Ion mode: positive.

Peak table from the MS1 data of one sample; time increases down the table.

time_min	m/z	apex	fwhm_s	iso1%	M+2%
4.08	310.037	1.6e1	4	-	-
4.09	727.206	4.7e1	4	-	-
4.12	612.176	3.6e1	6	-	-
4.13	151.039	3.9e1	2	-	-
4.13	447.093	3.5e1	4	-	-
4.14	112.965	1.3e1	5	-	-
4.14	114.972	1.1e1	7	-	-
4.15	773.193	3.8e1	3	-	-
4.15	112.016	1.2e1	5	-	-
4.16	618.066	6.0e1	4	-	-
4.16	588.144	3.6e1	4	-	-
4.16	665.066	2.1e1	4	-	-
4.16	659.088	1.6e1	5	-	-
4.17	548.151	5.6e1	3	-	-
4.17	1129.313	3.3e1	3	-	-
4.17	664.080	3.0e1	6	-	-
4.17	620.071	1.0e1	4	-	-
4.18	141.963	3.4e1	3	-	-
4.18	603.102	2.1e1	4	-	-
4.18	158.001	1.5e1	4	-	-
4.18	1152.294	1.4e1	3	-	-
4.20	181.047	4.4e1	2	-	-
4.22	169.978	1.1e1	4	-	-
4.23	110.023	1.2e1	7	-	-
4.24	141.957	3.8e1	14	-	-
4.25	168.062	1.7e1	3	-	-
4.26	100.509	1.2e1	15	-	-
4.27	111.983	1.3e1	5	-	-
4.30	529.047	3.2e1	3	-	-
4.30	633.122	2.5e1	3	-	-
4.30	653.086	1.7e1	3	-	-
4.30	599.651	1.3e1	4	-	-
4.30	649.589	1.1e1	4	-	-
4.30	598.910	2.4e1	4	-	-
4.31	112.956	1.3e1	9	-	-
4.32	158.002	1.1e1	8	-	-
4.33	169.975	1.1e1	7	-	-
4.34	115.964	1.7e1	5	-	-
4.35	114.970	1.6e1	8	-	-
4.35	111.979	1.6e1	6	-	-
4.38	159.965	1.1e1	3	-	-
4.39	612.141	1.1e1	6	-	-
4.40	105.033	3.7e1	3	-	-
4.40	756.199	3.1e1	4	-	-
4.40	780.168	2.3e1	4	-	-
4.40	406.053	2.1e1	3	-	-
4.40	755.189	2.0e1	4	-	-
4.40	396.109	1.3e1	3	-	-
4.41	376.090	1.1e1	2	-	-
4.41	520.324	1.5e1	3	-	-
4.41	791.999	1.3e1	3	-	-
4.42	1302.259	5.8e1	3	98	-
4.42	1434.330	2.1e1	2	-	-
4.43	819.187	5.6e1	4	-	-
4.43	840.112	4.1e1	3	-	-
4.43	801.181	3.0e1	4	-	-
4.43	340.050	2.3e1	4	-	-
4.43	651.615	2.2e1	3	-	-
4.43	677.088	1.7e1	3	-	-
4.43	177.053	1.5e1	3	-	-
4.44	219.100	2.8e1	4	-	-
4.46	111.018	3.8e1	20	-	-
4.46	169.976	1.5e1	6	-	-
4.46	346.243	1.4e1	4	-	-
4.47	579.159	3.1e1	3	-	-
4.49	737.072	3.1e1	5	-	-
4.50	496.219	2.6e1	2	-	-
4.51	772.213	1.9e1	3	-	-
4.51	158.002	1.5e1	8	-	-
4.52	802.208	2.4e1	3	-	-
4.52	186.957	3.4e1	14	-	-
4.52	100.509	1.1e1	5	-	-
4.54	715.132	6.1e1	4	-	-
4.54	565.153	3.0e1	6	-	-
4.55	141.959	4.0e1	10	-	-
4.55	115.967	1.9e1	8	-	-
4.55	111.983	1.6e1	8	-	-
4.56	147.046	1.2e1	3	-	-
4.57	611.161	2.5e1	8	-	-
4.58	302.212	1.6e1	4	-	-
4.62	461.768	2.1e1	2	-	-
4.63	626.163	1.2e1	4	-	-
4.63	163.130	2.2e1	3	-	-
4.64	130.967	6.3e1	61	-	-
4.64	171.993	1.7e1	3	-	-
4.64	100.506	1.3e1	6	-	-
4.65	358.140	5.4e1	3	-	-
4.65	369.116	2.7e1	3	-	-
4.67	137.061	2.9e1	3	-	-
4.67	759.202	2.2e1	5	-	-
4.68	609.177	2.7e1	3	-	-
4.68	141.960	4.0e1	15	-	-
4.69	289.991	3.5e1	3	-	-
4.71	186.958	3.9e1	4	-	-
4.74	158.001	1.6e1	9	-	-
4.74	154.989	1.4e1	5	-	-
4.74	102.088	1.1e1	7	-	-
4.75	111.982	2.4e1	7	-	-
4.76	145.932	1.3e1	4	-	-
4.77	128.953	5.7e1	29	-	-
4.77	110.019	1.5e1	17	-	-
4.78	114.968	1.3e1	13	-	-
4.79	159.962	1.5e1	3	-	-
4.79	100.508	1.2e1	8	-	-
4.79	115.965	1.6e1	12	-	-
4.79	112.964	1.6e1	5	-	-
4.79	787.211	1.3e1	2	-	-
4.85	145.933	1.3e1	4	-	-
4.85	805.217	6.2e1	3	-	-
4.85	854.129	5.8e1	4	-	-
4.86	856.147	2.6e1	2	-	-
4.86	815.199	2.5e1	4	-	-
4.86	679.071	2.2e1	3	-	-
4.87	1594.326	3.3e1	5	-	-
4.87	812.678	2.0e1	3	-	-
4.87	771.857	1.8e1	4	-	-
4.88	332.087	6.9e1	2	-	-
4.88	177.055	6.9e1	5	-	-
4.88	1625.340	2.5e1	3	-	-
4.88	648.066	2.3e1	5	-	-
4.88	414.065	2.1e1	5	-	-
4.89	413.067	4.0e1	5	-	-
4.89	797.653	2.8e1	3	-	-
4.90	145.926	1.1e1	2	-	-
4.92	347.078	6.9e1	3	-	-
4.92	111.020	3.7e1	8	-	-
4.92	463.123	2.0e1	3	-	-
4.94	141.957	3.5e1	3	-	-
4.94	111.981	2.0e1	3	-	-
4.95	171.994	1.3e1	5	-	-
4.95	154.997	1.2e1	3	-	-
4.96	207.062	3.0e1	4	-	-
4.96	112.015	2.6e1	19	-	-
4.96	273.164	1.7e1	5	-	-
4.96	579.164	1.6e1	5	-	-
4.96	568.160	1.2e1	5	-	-
4.96	117.935	1.0e1	7	-	-
4.97	355.119	3.1e1	4	-	-
4.97	158.007	1.4e1	6	-	-
4.97	495.119	1.3e1	3	-	-
4.97	373.130	1.1e1	3	-	-
4.98	567.173	2.8e1	4	-	-
4.98	159.966	1.5e1	10	-	-
4.98	742.198	1.2e1	5	-	-
4.99	169.979	2.3e1	8	-	-
5.00	111.985	1.7e1	3	-	-
5.00	115.963	1.3e1	4	-	-
5.00	100.510	1.2e1	5	-	-
5.01	595.163	4.4e1	11	-	-
5.01	141.962	4.1e1	8	-	-
5.02	594.261	2.5e1	8	-	-
5.02	596.177	1.7e1	4	-	-
5.03	143.962	1.2e1	4	-	-
5.04	642.216	1.8e1	4	-	-
5.05	156.965	1.6e1	10	-	-
5.05	145.932	1.4e1	5	-	-
5.05	597.158	1.1e1	3	-	-
5.06	128.950	5.2e1	13	-	-
5.06	655.192	4.5e1	3	-	-
5.06	331.087	1.8e1	4	-	-
5.07	128.953	4.9e1	7	-	-
5.07	100.508	1.3e1	2	-	-
5.07	110.016	2.0e1	6	-	-
5.11	186.960	4.3e1	9	-	-
5.12	141.959	4.5e1	13	-	-
5.12	114.965	1.3e1	4	-	-
5.14	317.034	4.3e1	4	-	-
5.14	100.509	1.5e1	11	-	-
5.15	787.206	1.2e1	3	-	-
5.16	128.951	5.6e1	8	-	-
5.16	802.215	5.1e1	2	-	-
5.17	111.982	1.9e1	7	-	-
5.17	640.186	1.4e1	4	-	-
5.18	145.933	1.4e1	7	-	-
5.18	803.242	1.1e1	6	-	-
5.19	186.958	3.9e1	7	-	-
5.19	110.020	2.3e1	5	-	-
5.19	158.002	1.3e1	6	-	-
5.20	186.955	4.3e1	7	-	-
5.20	171.991	1.2e1	10	-	-
5.21	503.190	2.4e1	3	-	-
5.22	115.967	1.7e1	5	-	-
5.23	105.033	1.8e1	4	-	-
5.23	111.522	1.0e1	6	-	-
5.25	112.017	2.0e1	4	-	-
5.25	123.048	1.7e1	3	-	-
5.28	891.181	3.4e1	3	62	-
5.28	331.079	7.1e1	5	-	-
5.30	592.050	6.8e1	3	-	-
5.30	1038.160	6.7e1	3	-	-
5.30	546.044	3.0e1	3	-	-
5.30	633.085	2.9e1	2	-	-
5.30	515.115	2.7e1	5	-	-
5.31	588.080	7.2e1	3	-	-
5.31	830.186	2.9e1	6	-	-
5.31	757.199	2.7e1	5	-	-
5.32	214.181	7.0e1	2	-	-
5.32	112.960	1.5e1	16	-	-
5.33	145.931	1.7e1	4	-	-
5.35	133.100	6.8e1	3	-	-
